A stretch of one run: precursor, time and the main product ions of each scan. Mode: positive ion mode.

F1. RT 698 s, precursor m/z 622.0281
87.044	16
180.081	6
204.975	9
212.919	8
245.941	7
267.942	8
269.998	7
295.217	7
296.243	7
307.070	8
315.215	10
332.912	7
347.256	24
348.260	13
349.966	6
413.979	17
477.986	8
515.190	7
515.269	8
534.202	6
573.360	7
618.412	23
618.913	8
619.362	42
619.482	10
619.874	7
620.369	17
622.030	100

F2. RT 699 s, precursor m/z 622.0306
90.978	8
99.032	8
101.069	9
121.028	9
125.993	9
161.134	9
184.067	10
186.959	9
189.109	11
215.150	9
228.913	11
311.268	9
322.199	9
390.016	10
476.207	9
538.757	8
540.007	14
580.021	8
583.489	8
601.474	12
602.944	9
618.392	9
619.368	14
619.507	17
620.289	9
620.364	17
620.452	13
622.032	100

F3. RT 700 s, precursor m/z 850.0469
184.076	10
199.985	8
227.928	11
231.093	8
234.947	7
245.934	9
257.224	9
339.951	8
385.260	8
388.914	9
412.179	8
470.239	8
479.250	8
498.295	8
512.096	8
563.969	10
655.963	8
693.985	13
725.399	8
808.004	100
809.008	24
819.823	8
830.500	10
846.587	8
847.024	9
847.385	7
848.483	8
850.039	34

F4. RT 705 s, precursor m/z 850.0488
135.122	7
152.067	9
184.074	10
186.083	8
245.935	7
265.280	6
320.904	6
339.273	6
366.370	6
413.289	6
428.847	5
487.347	7
543.972	7
545.781	6
675.991	6
696.968	6
701.189	7
707.455	6
707.523	6
806.507	6
808.002	100
809.014	22
831.476	6
841.374	6
842.353	9
847.185	6
848.505	6
850.055	19

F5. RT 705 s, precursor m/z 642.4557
99.081	32
117.090	28
127.152	18
145.062	17
201.115	20
215.161	17
216.138	19
217.064	17
334.150	18
336.160	21
337.157	18
349.162	50
350.176	31
390.220	21
404.214	19
405.225	23
472.291	46
473.286	19
624.435	56
625.437	29
626.416	49
627.419	25
639.421	24
639.468	19
640.410	100
640.485	19
640.864	20
642.457	54

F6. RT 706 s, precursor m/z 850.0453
124.998	6
173.029	7
175.130	6
184.070	10
190.912	7
193.084	11
242.838	7
245.940	6
258.963	7
265.013	7
335.063	7
361.998	8
381.947	7
384.345	7
394.307	8
401.739	7
543.960	10
592.999	8
651.517	6
655.982	8
675.956	8
676.989	12
695.976	7
807.995	100
808.990	10
810.010	7
847.545	7
850.049	24

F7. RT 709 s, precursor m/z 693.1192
88.893	4
101.091	4
131.082	4
197.100	4
227.037	4
235.169	5
253.880	4
256.001	4
302.008	5
344.977	6
357.275	5
358.039	7
360.027	4
373.413	5
418.994	6
420.027	4
433.064	4
457.333	4
507.078	4
524.656	5
552.541	13
563.663	4
567.364	4
570.376	4
675.514	4
680.693	5
691.465	11
693.118	100

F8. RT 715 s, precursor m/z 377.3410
85.103	6
86.866	5
111.045	19
169.098	4
173.138	4
206.963	3
235.171	3
250.144	4
286.838	4
311.134	3
317.865	5
334.977	5
341.230	5
350.944	3
370.845	3
371.778	6
375.326	3
377.343	100

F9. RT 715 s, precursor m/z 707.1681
87.045	57
99.081	15
117.090	23
190.902	12
195.149	14
203.124	17
223.065	16
224.071	22
231.034	13
285.012	10
285.242	13
287.012	14
290.156	10
299.065	14
301.059	15
337.239	18
355.068	23
356.067	10
371.096	11
373.094	15
414.468	13
427.315	12
430.089	19
447.110	15
452.323	15
543.127	23
705.489	12
707.174	100

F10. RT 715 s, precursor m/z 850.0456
185.078	10
203.068	11
212.130	7
234.192	8
237.150	7
292.194	7
299.925	7
421.171	7
434.252	7
485.329	11
489.259	9
493.959	7
564.938	7
603.474	7
606.501	8
668.098	8
675.975	10
723.507	9
807.838	8
807.901	9
808.001	100
808.248	8
808.983	8
809.027	10
828.481	7
846.560	10
847.167	12
850.049	35

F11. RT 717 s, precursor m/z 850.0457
140.076	9
157.061	10
162.961	9
170.896	10
186.121	9
219.899	12
283.121	9
328.970	9
366.728	9
406.883	9
409.005	10
409.267	10
471.966	9
476.250	10
536.901	10
571.374	8
675.970	16
676.993	11
688.553	10
695.974	14
807.999	100
808.999	25
810.005	8
810.921	9
831.538	12
846.526	10
847.545	11
850.047	44

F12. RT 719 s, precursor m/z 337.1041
83.089	12
109.102	8
111.079	12
140.066	12
140.983	13
199.999	13
202.878	8
218.867	8
219.105	11
220.897	11
252.834	10
263.103	17
283.919	7
308.873	15
311.903	10
319.283	15
329.812	9
335.219	14
335.345	11
337.104	100

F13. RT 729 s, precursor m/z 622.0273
95.088	18
98.072	11
123.114	11
169.005	8
184.892	11
247.934	9
258.897	7
265.946	10
283.171	7
299.203	9
327.955	9
338.269	12
339.219	7
413.979	13
415.977	10
475.995	19
539.985	9
550.462	9
567.199	8
618.439	12
618.503	27
618.921	10
619.368	38
619.515	12
620.363	25
620.407	11
620.511	11
622.025	100

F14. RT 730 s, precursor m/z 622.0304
163.150	6
175.149	9
217.038	5
245.835	6
245.936	10
252.929	5
289.241	5
307.005	5
317.272	5
322.709	5
337.277	5
352.897	6
415.970	5
455.990	7
477.984	7
540.008	15
555.641	7
573.356	7
591.494	7
600.770	6
618.415	8
618.516	18
619.362	27
619.448	8
619.533	6
619.596	5
620.357	5
622.031	100

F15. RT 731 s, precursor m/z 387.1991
82.945	8
156.970	16
168.938	10
203.017	9
204.889	12
207.080	10
250.191	10
252.232	9
273.086	9
284.803	9
298.159	18
303.805	9
308.238	15
339.166	7
339.346	10
340.356	7
344.703	10
352.217	12
354.829	10
361.804	6
363.809	5
368.001	14
379.834	8
385.154	10
385.218	15
385.256	25
385.291	20
387.197	100

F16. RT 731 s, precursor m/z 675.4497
99.076	7
102.075	6
137.135	7
164.006	9
174.072	8
187.156	7
215.163	7
247.173	9
271.148	8
293.210	8
293.708	7
305.871	7
357.282	21
358.274	7
369.354	12
430.276	9
434.274	7
479.339	9
504.221	7
533.254	7
629.518	8
672.445	24
672.495	10
672.974	46
673.272	11
673.462	17
673.499	18
675.454	100

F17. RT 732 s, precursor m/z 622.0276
134.095	7
185.134	7
242.848	7
243.937	8
256.094	6
267.944	9
274.934	11
275.194	6
277.215	6
285.009	6
291.210	6
300.239	7
311.948	6
340.381	7
372.973	8
399.351	6
413.977	8
477.924	8
539.956	7
600.492	8
602.452	8
617.495	7
619.361	59
619.451	8
619.518	10
620.368	26
620.430	10
622.031	100

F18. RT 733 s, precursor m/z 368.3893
95.086	8
100.075	8
107.088	7
140.068	7
144.137	4
179.146	5
184.180	7
193.019	5
244.842	4
299.110	5
344.817	8
366.136	7
366.312	6
366.350	7
366.709	6
368.384	100

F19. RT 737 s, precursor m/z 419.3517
125.061	6
141.054	3
153.054	74
154.060	4
419.353	100

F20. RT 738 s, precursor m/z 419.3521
125.060	5
141.055	2
153.054	74
154.059	4
419.353	100

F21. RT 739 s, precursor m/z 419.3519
141.055	3
153.054	74
419.352	100

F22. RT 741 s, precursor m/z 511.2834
81.033	8
85.030	7
87.040	7
119.964	6
142.939	100
144.935	15
150.996	8
160.950	11
190.164	6
213.054	7
220.018	6
228.228	7
254.242	13
266.242	7
334.155	8
337.098	7
383.284	7
399.265	7
405.311	7
418.336	6
434.302	7
443.313	7
444.305	8
454.300	8
494.368	7
509.240	8
509.582	7
511.287	19

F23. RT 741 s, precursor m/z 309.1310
90.976	10
119.956	12
147.117	10
156.857	13
162.995	10
186.879	7
198.976	16
213.177	5
214.991	9
218.944	16
232.012	6
243.214	13
255.050	7
266.245	16
284.196	18
307.240	9
309.135	100

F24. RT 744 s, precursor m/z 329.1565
111.082	8
118.968	15
123.119	9
177.046	11
193.053	13
213.168	10
217.891	9
230.889	10
234.897	13
235.895	16
236.888	9
237.890	9
238.878	11
240.269	19
243.288	11
245.232	15
245.878	11
247.876	9
263.889	49
265.197	9
267.900	9
280.916	14
281.893	17
282.895	16
289.913	13
300.236	9
327.344	15
329.154	100

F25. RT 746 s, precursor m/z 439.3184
112.115	10
119.084	6
127.110	12
139.110	10
173.020	13
174.024	10
187.143	12
190.896	8
191.101	11
253.189	7
265.142	14
281.290	8
287.135	15
309.129	10
311.940	8
344.175	11
348.213	9
357.803	7
357.847	13
361.317	10
373.188	10
381.161	7
401.757	6
421.275	6
423.178	8
437.210	17
437.242	12
439.318	100

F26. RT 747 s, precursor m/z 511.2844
81.072	5
87.046	5
120.078	5
142.938	100
142.975	6
160.949	14
166.092	7
175.092	6
176.997	6
183.033	6
185.013	5
214.017	6
234.149	8
256.263	7
337.151	7
354.140	7
428.281	5
443.816	7
464.304	7
469.355	12
470.873	5
493.191	7
494.881	9
495.314	5
508.558	12
509.259	6
509.477	7
511.286	29

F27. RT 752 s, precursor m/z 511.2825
95.086	8
117.090	8
133.003	10
135.976	7
142.939	100
142.982	8
160.949	26
165.013	6
199.030	8
203.128	6
205.050	7
215.043	6
254.242	9
256.264	14
263.227	7
279.007	8
328.211	8
337.679	11
338.167	7
339.292	17
340.147	7
398.717	8
426.739	10
438.222	7
469.358	16
486.178	10
491.973	8
511.284	34

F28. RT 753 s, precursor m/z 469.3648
85.103	9
89.060	5
133.976	4
145.086	5
157.016	7
168.110	6
169.034	5
177.056	6
187.054	7
203.020	4
215.165	7
216.137	9
233.043	4
233.220	6
246.228	7
257.030	5
344.181	5
357.171	4
423.189	6
427.256	4
444.189	5
450.424	5
466.535	22
467.146	5
467.364	5
467.530	11
467.822	6
469.365	100

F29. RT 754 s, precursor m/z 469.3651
91.066	5
95.084	7
108.087	5
124.087	5
151.080	7
167.004	4
177.126	5
190.914	5
201.122	6
202.080	5
207.106	10
217.051	5
240.111	5
244.271	5
250.085	4
261.044	5
261.887	4
293.822	6
300.761	8
303.805	5
307.113	6
353.801	6
410.712	5
429.326	4
430.778	4
466.490	6
467.528	8
469.364	100

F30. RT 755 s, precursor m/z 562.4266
124.952	4
189.128	4
234.247	4
264.270	5
270.200	4
282.271	5
294.107	13
294.148	4
295.121	15
308.125	17
309.133	4
309.324	4
322.142	6
350.174	8
367.338	4
392.225	10
394.146	4
406.236	9
504.340	5
513.281	6
515.318	5
516.321	4
546.392	5
559.383	14
559.513	11
560.384	6
560.520	6
562.425	100

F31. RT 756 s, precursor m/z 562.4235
188.110	4
264.267	4
265.276	3
278.119	6
294.112	13
295.116	8
308.128	28
309.128	7
310.314	4
322.143	3
323.160	3
350.179	3
364.188	6
378.206	9
392.219	5
420.250	4
435.283	4
448.287	4
490.340	3
506.348	4
528.384	3
543.472	4
546.381	4
559.380	23
559.423	5
559.530	15
560.380	6
562.423	100

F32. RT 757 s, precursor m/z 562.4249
163.161	6
262.244	7
277.109	6
281.202	6
282.278	12
294.108	16
295.117	8
308.122	30
309.134	11
310.313	16
346.377	6
364.193	7
365.184	6
379.207	6
392.224	14
406.237	11
434.265	6
515.309	10
516.336	10
542.491	12
543.508	10
559.384	29
559.505	23
559.866	11
560.356	6
560.397	13
560.513	8
562.425	100

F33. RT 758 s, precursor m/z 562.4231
81.074	5
128.061	5
147.044	5
263.232	7
280.102	6
280.261	4
293.102	6
294.121	4
295.122	6
308.127	16
353.214	5
364.189	5
379.211	5
392.221	7
406.230	7
457.279	4
490.333	9
496.517	5
520.364	5
525.395	5
542.493	18
543.483	8
559.381	42
559.466	9
559.515	15
560.379	15
560.531	7
562.430	100

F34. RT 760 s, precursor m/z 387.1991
80.948	8
121.913	11
138.066	8
149.026	7
169.127	8
175.138	16
197.070	12
218.921	8
227.988	5
255.994	6
278.856	6
281.081	10
289.130	6
309.175	11
312.840	6
328.040	6
339.345	28
341.193	29
342.189	8
347.044	8
347.125	6
355.287	8
357.221	12
369.235	5
385.177	16
385.248	13
385.288	27
387.196	100

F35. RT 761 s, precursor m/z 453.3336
81.060	5
133.974	5
174.992	3
187.036	75
188.041	13
205.056	4
211.833	5
213.107	4
228.042	3
242.137	3
244.946	3
284.814	4
290.067	4
299.031	5
323.727	7
327.325	3
377.203	4
405.685	3
418.775	4
451.251	3
451.298	3
453.329	100

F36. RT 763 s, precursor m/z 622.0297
87.043	8
190.907	8
200.116	8
206.065	8
286.921	9
320.124	9
336.159	8
348.175	9
381.265	10
384.308	9
411.266	14
434.996	11
457.332	12
570.264	8
573.356	13
588.512	9
600.443	28
601.451	31
602.521	12
603.526	8
618.454	25
618.514	15
619.375	52
619.456	26
619.501	13
620.373	31
620.494	16
622.027	100

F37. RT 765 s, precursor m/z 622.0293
87.048	6
101.071	9
121.104	7
139.046	8
331.939	17
337.295	11
342.071	7
349.170	6
375.182	7
455.995	10
457.340	14
539.450	6
540.005	11
540.890	7
573.357	9
600.445	16
604.085	6
610.414	7
618.470	9
619.065	7
619.267	6
619.366	100
619.474	16
619.516	27
620.366	28
620.440	7
620.509	16
622.028	100

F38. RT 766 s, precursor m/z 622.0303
135.110	4
140.112	4
206.066	3
223.095	3
247.934	3
265.223	3
269.939	3
292.275	4
311.183	3
321.140	4
399.297	4
457.323	7
475.982	4
477.970	3
540.012	5
545.684	3
561.333	3
570.034	4
573.365	6
601.442	8
618.491	4
618.910	4
619.370	31
619.472	8
619.518	8
619.602	3
620.375	10
622.030	100

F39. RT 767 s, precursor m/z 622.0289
155.052	9
186.128	8
211.131	7
233.148	13
239.014	10
254.931	9
269.939	8
289.943	11
306.108	8
331.944	9
374.999	8
455.992	7
457.313	7
468.347	8
487.294	8
538.220	7
558.052	13
600.447	9
601.450	13
618.419	8
618.473	8
618.935	8
619.369	73
619.442	8
619.495	16
620.366	19
620.526	9
622.025	100

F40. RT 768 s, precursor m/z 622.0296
81.031	9
137.016	8
160.105	6
164.960	8
190.006	6
231.169	5
232.048	5
235.169	6
275.930	5
291.219	6
334.144	6
367.757	6
373.975	5
390.344	6
427.317	8
476.003	6
477.389	5
516.332	6
539.296	7
540.002	14
573.341	6
574.358	10
601.447	6
619.367	90
619.480	15
620.363	20
620.492	9
622.027	100

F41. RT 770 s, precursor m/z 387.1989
82.946	6
96.066	4
97.064	6
135.114	6
137.095	6
145.097	11
149.122	5
162.870	8
171.115	6
172.022	8
209.231	5
219.082	3
230.012	6
231.081	5
301.291	8
341.321	6
342.157	5
350.055	8
354.328	5
354.787	8
367.342	6
378.115	5
379.817	5
384.293	8
385.085	6
385.258	45
385.347	28
387.201	100

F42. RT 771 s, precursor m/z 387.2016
97.066	12
98.069	7
115.959	6
122.101	6
163.089	5
167.103	6
177.163	8
183.112	6
202.900	8
263.884	5
283.149	6
289.173	6
299.144	6
301.297	6
316.309	7
330.340	7
331.184	6
339.346	7
341.199	14
343.188	6
353.176	9
353.837	7
357.836	5
367.352	6
385.256	42
385.289	20
385.348	100
387.199	82

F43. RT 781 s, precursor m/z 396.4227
107.063	9
134.095	7
144.139	8
153.020	4
157.129	7
191.026	6
195.065	6
199.043	9
207.062	6
224.253	8
228.047	11
231.123	6
244.000	5
264.961	7
335.826	7
338.318	5
352.391	4
354.237	4
357.204	5
367.223	10
370.988	5
374.197	5
378.953	5
379.275	8
393.961	5
394.341	8
394.419	7
396.424	100

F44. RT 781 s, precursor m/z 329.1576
90.977	21
116.954	6
117.959	13
151.004	9
190.898	11
222.868	10
225.025	13
230.891	22
239.877	10
240.867	38
245.880	9
247.869	8
253.911	9
257.884	11
259.048	15
263.892	22
275.087	11
279.901	11
280.912	24
282.869	9
283.159	9
284.172	13
286.302	16
304.926	8
310.308	11
327.119	22
327.201	11
329.157	100

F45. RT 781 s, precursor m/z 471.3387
80.947	5
95.090	4
97.101	4
104.988	3
119.007	3
123.114	6
130.090	4
133.022	14
145.970	4
183.029	6
189.012	3
193.155	6
200.057	3
205.022	3
219.178	6
287.178	3
302.823	3
358.212	6
360.185	6
398.312	3
411.367	4
419.237	4
420.288	4
430.850	4
449.245	6
455.388	5
469.333	6
471.337	100

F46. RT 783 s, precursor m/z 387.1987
149.136	6
189.011	7
273.006	4
284.804	5
308.907	7
323.193	6
326.284	4
338.991	5
341.179	4
369.135	6
380.179	6
385.198	23
385.256	64
385.292	19
385.332	7
387.203	100

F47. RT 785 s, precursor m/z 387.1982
85.103	38
98.065	19
167.057	16
170.151	21
196.183	27
235.101	23
247.166	29
283.153	21
307.060	28
315.202	22
321.315	26
341.201	36
342.189	16
369.367	37
382.675	12
385.258	100

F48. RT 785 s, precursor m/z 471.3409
104.993	21
115.965	2
120.009	3
123.001	2
151.146	2
179.177	2
181.156	3
208.915	2
210.102	4
239.244	2
250.122	2
270.859	2
284.806	2
288.790	2
309.282	2
312.876	2
344.191	2
380.103	2
408.978	3
411.315	5
412.321	2
431.313	2
433.138	2
433.251	2
441.406	2
469.275	2
469.328	4
471.338	100

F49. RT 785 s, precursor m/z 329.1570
118.963	7
120.967	7
139.020	10
148.989	8
161.096	10
212.889	15
218.883	7
220.881	15
234.880	7
235.905	7
253.905	11
254.909	7
255.915	10
261.897	9
262.900	15
263.885	16
264.888	9
280.904	10
281.915	11
282.889	7
286.981	14
288.904	8
304.697	12
309.210	8
327.152	7
327.214	7
327.248	8
329.158	100

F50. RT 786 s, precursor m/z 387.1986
90.978	2
161.970	5
184.885	3
235.799	6
255.250	3
284.779	5
302.169	4
339.350	3
340.289	4
368.286	6
369.284	5
374.197	3
382.975	4
384.993	6
385.130	3
385.189	4
385.199	8
385.252	36
385.293	24
387.200	100

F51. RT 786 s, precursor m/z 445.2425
80.949	6
125.136	9
135.082	6
146.996	7
150.132	5
165.091	15
166.067	4
182.120	6
204.042	5
219.135	6
219.214	6
233.154	5
239.012	6
239.143	6
260.239	7
298.143	5
305.204	7
326.009	5
346.094	5
399.240	15
400.254	10
442.323	7
442.439	7
443.214	7
443.288	20
443.333	35
443.364	15
445.245	100

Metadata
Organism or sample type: Mus musculus
Acquired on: maXis
Run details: material: feces
Study: CalTech murine model autism study
